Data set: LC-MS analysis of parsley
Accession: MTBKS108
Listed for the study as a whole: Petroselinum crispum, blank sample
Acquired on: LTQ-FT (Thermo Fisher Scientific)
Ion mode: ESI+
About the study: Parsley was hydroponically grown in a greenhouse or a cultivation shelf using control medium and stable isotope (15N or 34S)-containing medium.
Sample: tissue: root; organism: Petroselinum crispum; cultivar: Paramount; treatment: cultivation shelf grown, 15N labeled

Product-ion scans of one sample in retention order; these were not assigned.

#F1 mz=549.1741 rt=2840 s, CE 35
531.2486	100
513.2767	35
501.3295	22
503.3844	20
433.2844	20
459.2968	18
505.3279	11
487.3215	11
343.2119	10
317.2075	7
499.2786	6
425.2255	6
517.1787	5
477.2457	5
387.1735	4
353.2520	4
519.2775	4
395.3325	3
485.2231	3
337.1849	3
187.0435	3
355.1112	3

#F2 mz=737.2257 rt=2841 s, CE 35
271.0839	100
433.1345	54
575.3608	11
719.3372	2
557.1445	1
313.1617	1
434.2081	1

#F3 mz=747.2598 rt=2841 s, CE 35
585.5900	100
703.6681	72
488.8120	59
599.5638	53
729.5167	45
685.6230	41
700.9108	40
549.2534	35
728.6348	33
437.4865	33
711.6193	32
682.7333	31
448.2204	30
435.3267	30
566.2263	29
339.0264	27
487.0785	26
693.3541	25
457.0728	22
571.6385	21
616.5071	16
710.6310	16

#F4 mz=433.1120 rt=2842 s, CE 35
271.1011	100

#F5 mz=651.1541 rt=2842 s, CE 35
271.1222	100
519.2134	26
433.2343	15
403.2826	3
489.1680	2

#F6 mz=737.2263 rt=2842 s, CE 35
271.1008	100
433.2121	52
575.3897	11
719.2535	1
557.2214	1
313.2376	1

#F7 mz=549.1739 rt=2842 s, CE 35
531.2628	100
513.2316	36
501.3135	22
503.2754	22
459.3087	19
433.3602	19
505.2360	12
343.1974	11
487.3354	10
499.2381	7
317.2037	7
425.1559	6
477.2492	5
187.0867	5
517.2222	3
353.2302	3
489.3170	3
485.3613	3
519.2883	3
395.2753	3
387.1922	3
355.3193	3

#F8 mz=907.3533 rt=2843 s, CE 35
333.2926	100
721.3402	61
889.5357	33
791.4651	32
819.4134	29
585.4433	28
611.1849	19
763.5794	18
393.2581	15
277.0921	15
469.3818	15
609.2404	13
263.2158	13
720.3418	11
888.7007	11
332.2906	10
511.3447	10
315.1692	9
495.3476	9
539.3553	9
297.1986	8
725.4225	7

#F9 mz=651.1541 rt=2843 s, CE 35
271.0880	100
519.2238	49
433.1578	12
403.1881	4
489.1763	1
565.2791	1

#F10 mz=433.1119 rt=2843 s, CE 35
271.1201	100

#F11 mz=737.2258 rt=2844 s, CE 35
271.1122	100
433.1371	52
575.3638	11
719.4324	2
434.1488	2
313.2497	1
557.2315	1

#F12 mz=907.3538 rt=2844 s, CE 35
333.2443	100
721.3282	51
791.4805	37
889.5281	29
585.4845	29
819.4515	21
263.1451	18
393.2923	14
763.5872	14
609.3342	13
332.3683	11
277.1608	11
511.2122	10
539.1642	10
611.3585	10
720.3018	9
495.4252	9
315.1496	9
469.4456	8
581.4626	7
425.3300	6
725.3770	6

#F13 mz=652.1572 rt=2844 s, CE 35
271.1302	100
519.1734	66
433.1349	10
520.2581	9
272.1573	6
403.2255	6
489.2955	1
434.2192	1
313.2163	1
404.1996	1

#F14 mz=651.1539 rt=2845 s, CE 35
271.1204	100
519.1965	80
433.1528	8
403.2637	5
313.2130	1

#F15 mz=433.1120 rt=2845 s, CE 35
271.1161	100

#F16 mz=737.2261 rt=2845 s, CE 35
271.0868	100
433.1309	53
575.3707	13
557.3558	2
272.1817	2
719.3200	1
313.1736	1
434.3006	1
718.3624	1

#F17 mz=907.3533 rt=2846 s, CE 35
333.2017	100
721.4720	43
889.5721	31
791.4169	31
819.4030	27
585.3652	23
720.7275	16
611.4089	16
469.2939	15
263.1713	14
763.6054	13
277.2155	13
315.2189	12
393.2146	10
609.4169	10
790.4651	10
425.3018	9
581.3818	8
707.3472	7
459.2244	7
323.1739	7
539.4238	6

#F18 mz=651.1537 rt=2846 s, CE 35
271.1034	100
519.1917	98
403.1902	8
433.2240	5
313.2046	2
367.2807	1

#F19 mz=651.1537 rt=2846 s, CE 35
519.1656	100
271.0940	93
520.1584	10
403.2583	8
272.1669	6
433.1528	5
313.2549	2
367.1440	1
404.2687	1

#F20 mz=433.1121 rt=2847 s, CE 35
271.0891	100

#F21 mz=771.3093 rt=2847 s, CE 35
753.3977	100
752.3085	13
735.4225	8
722.9066	6
251.2305	4
734.7062	4
757.4349	3
723.5145	2
383.3999	2
249.1856	2
740.8948	2
501.8141	1
754.0270	1
725.3123	1
705.5117	1
649.6548	1
353.2606	1
661.1854	1

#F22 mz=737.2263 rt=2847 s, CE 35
271.1274	100
433.1281	50
575.2732	12
313.1794	2
719.3017	1
557.3399	1
434.0568	1

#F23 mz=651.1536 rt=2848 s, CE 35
519.1608	100
271.1308	82
403.2869	9
433.2305	2
313.2277	2

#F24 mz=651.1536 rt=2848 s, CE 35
519.1504	100
271.0687	78
520.2250	10
403.2233	9
272.1470	4
433.2175	2
313.1318	2
367.1282	1

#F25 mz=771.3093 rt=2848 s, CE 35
753.3355	100
735.3611	16
752.6329	16
753.9519	3
251.0584	3
721.7000	2
723.5164	2
740.0744	2
741.6630	1
560.4901	1
705.4344	1
631.6086	1
587.0604	1

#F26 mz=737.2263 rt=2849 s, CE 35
271.1364	100
433.1710	52
575.4117	10
272.2005	2
719.4258	2
574.7582	2
312.9973	1
434.1456	1
662.5025	1
367.2452	1

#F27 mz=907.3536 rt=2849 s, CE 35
333.2920	100
721.3910	59
791.4938	34
889.5406	27
585.4683	23
819.4837	21
263.1257	19
277.0574	17
763.5339	16
393.3110	14
332.3888	14
609.4197	12
539.3769	11
611.4981	11
720.3785	10
888.5303	10
511.4106	10
469.3511	9
279.1532	8
315.3074	8
610.8323	7
581.4722	7

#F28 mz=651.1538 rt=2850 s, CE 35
519.1917	100
271.1313	80
403.2766	8
313.2042	2
367.0661	1

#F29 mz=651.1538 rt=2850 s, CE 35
519.1459	100
271.0911	74
520.2197	11
403.2214	8
272.1259	4
313.0946	2
433.2690	1
404.2845	1

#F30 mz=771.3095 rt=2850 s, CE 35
753.4538	100
752.4186	17
735.2535	13
723.4074	5
251.0765	3
734.0931	2
602.9626	2
401.1331	2
705.3958	1
664.5595	1
595.0966	1
704.5542	1
714.6103	1

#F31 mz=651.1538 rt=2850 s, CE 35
520.1979	100
272.1068	46
271.0891	45
519.1701	21
521.2444	12
404.1920	9
403.1592	5
273.1472	3
314.1824	1

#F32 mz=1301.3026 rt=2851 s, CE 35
846.1909	100
1266.5232	96

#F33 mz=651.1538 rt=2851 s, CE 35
519.1614	100
271.0906	81
403.2594	8
313.2278	2

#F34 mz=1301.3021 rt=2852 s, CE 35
517.4150	100

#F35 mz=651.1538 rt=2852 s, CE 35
520.2285	100
272.1827	47
271.1195	44
519.2935	29
521.1601	14
404.1804	8
403.1724	4
273.2017	4
314.1657	2
405.1885	1
562.2878	1

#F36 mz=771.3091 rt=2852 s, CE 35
753.3818	100
735.3566	15
723.4565	5
752.0764	5
251.1503	5
609.4023	3
734.1849	2
705.5986	2
721.4554	1
711.4717	1
722.3954	1
739.5776	1
726.7160	1
372.8236	1
738.1835	1
463.4036	1

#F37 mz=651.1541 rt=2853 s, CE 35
519.1802	100
271.0876	73
520.1843	9
403.2065	8
272.1794	3
313.2025	2
404.2480	1

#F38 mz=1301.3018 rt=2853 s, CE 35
499.2647	100
1185.3527	49
1107.5972	47

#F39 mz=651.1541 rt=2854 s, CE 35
520.2332	100
272.0838	46
271.1057	44
519.3117	28
521.1711	12
404.2836	7
403.2185	3
273.2032	2
314.2168	1
313.1923	1
386.2586	1

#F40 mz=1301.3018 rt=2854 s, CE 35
1025.7418	100
1070.4060	99
1001.6482	98
519.4191	70
1256.5863	37
651.0392	33

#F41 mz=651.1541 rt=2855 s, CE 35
519.1380	100
271.1157	79
403.2385	9
313.2061	2
367.2385	1

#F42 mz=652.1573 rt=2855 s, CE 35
519.1475	100
271.1387	73
520.1370	12
403.1861	8
272.0550	5
313.1484	2

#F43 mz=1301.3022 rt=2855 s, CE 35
1256.7312	100

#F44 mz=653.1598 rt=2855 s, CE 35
520.2203	100
271.1739	54
272.1043	49
519.3249	34
521.2418	16
404.2438	9
403.1833	4
273.1553	4
314.1794	1
405.3318	1
434.2739	1

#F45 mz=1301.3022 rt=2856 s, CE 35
1138.9971	100
651.1478	99
964.0117	74
1201.5684	41
1145.7181	39
1283.5591	24
1253.6575	23

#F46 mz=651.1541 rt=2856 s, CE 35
519.1519	100
271.0978	82
403.2136	8
313.2660	1
367.3072	1

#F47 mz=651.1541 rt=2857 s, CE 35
519.2087	100
271.0867	72
520.1734	9
403.2074	8
272.1278	4
313.2183	1
367.2250	1
561.2132	1
404.1636	1

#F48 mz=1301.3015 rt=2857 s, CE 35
1242.2856	100

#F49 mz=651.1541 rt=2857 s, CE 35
520.2147	100
271.0858	53
272.0799	52
519.3452	30
521.1894	14
404.2090	8
403.1636	4
273.1747	3
405.3309	1
566.2543	1
313.0506	1

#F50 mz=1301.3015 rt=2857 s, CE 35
1271.7192	100
1184.3993	17

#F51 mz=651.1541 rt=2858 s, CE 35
519.1642	100
271.1227	94
403.2276	7
313.2215	2
565.1961	1
433.2178	1

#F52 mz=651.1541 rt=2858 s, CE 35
519.1871	100
271.0833	85
520.2040	15
403.2104	8
272.0839	6
565.1469	2
433.0789	1
313.1768	1
404.1432	1

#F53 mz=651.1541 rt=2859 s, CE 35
520.2332	100
271.1685	66
272.1256	61
519.3401	29
521.1589	16
404.2468	6
273.1779	5
403.1718	4
566.2978	3
434.1864	2
433.1630	2
313.1124	2
314.2819	1
356.3194	1

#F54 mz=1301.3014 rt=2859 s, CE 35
1179.7289	100
1099.5424	61
1177.2919	27

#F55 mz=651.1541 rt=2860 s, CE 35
271.0990	100
519.1735	96
403.2190	6
565.2714	3
433.2341	3
475.3491	2
313.1793	2
367.2963	1

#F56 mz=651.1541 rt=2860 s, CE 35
271.0904	100
519.1750	94
520.2825	16
272.1813	12
403.2183	7
565.1585	4
433.0680	3
313.1444	2
475.1367	1
367.1472	1
633.2297	1
501.2341	1

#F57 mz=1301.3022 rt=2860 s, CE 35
1022.0294	100

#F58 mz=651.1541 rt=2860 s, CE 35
520.2031	100
271.1407	79
272.1261	74
519.3582	32
521.1896	13
273.1102	8
404.2689	6
566.2054	4
403.2135	3
434.1378	3
476.1077	2
433.1597	2
567.1703	1
313.3827	1
634.1909	1
502.1898	1
608.3532	1

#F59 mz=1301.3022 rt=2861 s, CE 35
1021.2848	100

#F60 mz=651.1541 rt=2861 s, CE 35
271.0825	100
519.2039	79
433.2034	5
565.2681	4
403.2419	3
475.3452	3
313.2857	2

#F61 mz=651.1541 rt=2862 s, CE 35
271.1074	100
519.1487	76
520.2191	14
272.1965	11
565.1592	4
403.2448	4
475.2123	3
433.1762	3
313.3438	1
434.2698	1

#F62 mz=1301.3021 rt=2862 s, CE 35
978.1033	100
1257.3843	89

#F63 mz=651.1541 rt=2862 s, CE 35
520.2189	100
272.0781	94
271.0929	92
519.3430	31
521.1869	18
566.1609	11
273.1946	9
434.1579	5
476.2062	4
404.3749	4
403.2253	3
502.2217	2
433.1373	2
565.2700	2
567.1683	1
477.1985	1
435.2014	1
634.2402	1
